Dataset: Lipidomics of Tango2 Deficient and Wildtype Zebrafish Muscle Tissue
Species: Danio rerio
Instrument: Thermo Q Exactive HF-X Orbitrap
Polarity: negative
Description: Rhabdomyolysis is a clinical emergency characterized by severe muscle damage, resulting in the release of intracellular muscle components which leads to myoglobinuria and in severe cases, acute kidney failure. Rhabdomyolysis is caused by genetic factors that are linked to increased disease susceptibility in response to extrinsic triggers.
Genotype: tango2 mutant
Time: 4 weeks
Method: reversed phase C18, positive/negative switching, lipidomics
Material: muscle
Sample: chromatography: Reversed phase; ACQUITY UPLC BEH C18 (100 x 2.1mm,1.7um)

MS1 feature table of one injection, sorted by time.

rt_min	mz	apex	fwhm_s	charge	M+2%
8.99	1687.0871	1.3e6	9	1	-
8.99	588.4690	9.8e5	7	-	-
8.99	692.4680	5.9e5	6	-	-
8.99	975.5259	4.3e5	6	-	-
8.99	761.5330	3.5e5	6	-	-
9.01	820.5534	2.0e6	8	1	-
9.01	828.5225	7.7e5	9	-	-
9.01	905.5247	4.2e5	10	-	-
9.01	888.5420	4.2e5	5	-	-
9.03	804.5572	2.2e6	8	1	-
9.03	698.4791	2.0e6	8	1	-
9.03	772.4933	5.9e5	5	-	-
9.05	636.5675	4.1e5	20	-	-
9.05	699.6197	3.3e5	9	-	-
9.07	834.5680	1.7e6	6	-	-
9.07	718.4854	4.1e5	9	-	-
9.07	632.4958	4.1e5	6	-	-
9.07	201.8020	3.0e5	6	-	-
9.10	933.5527	1.3e6	9	1	-
9.10	719.5888	1.3e6	25	-	-
9.10	843.5968	4.3e5	7	-	-
9.10	609.0342	3.5e5	10	-	-
9.10	628.0428	3.2e5	17	-	-
9.12	880.5716	2.3e6	8	1	-
9.12	804.5207	1.1e6	7	-	-
9.12	391.0000	3.9e5	9	-	-
9.14	854.4991	2.8e6	8	1	-
9.14	1574.0273	2.4e6	7	1	52
9.14	973.4436	1.3e6	7	1	-
9.14	607.5693	1.2e6	9	1	-
9.14	746.6114	1.1e6	36	1	-
9.14	886.4360	7.5e5	5	1	-
9.14	931.4363	7.1e5	5	1	-
9.14	830.5378	5.5e5	7	-	-
9.14	203.0324	4.7e5	75	-	-
9.14	550.5296	3.8e5	7	-	-
9.16	1578.0582	1.7e6	7	1	-
9.16	218.8799	1.6e6	8	-	-
9.16	709.6482	1.3e6	28	1	-
9.16	1554.0653	1.1e6	13	1	-
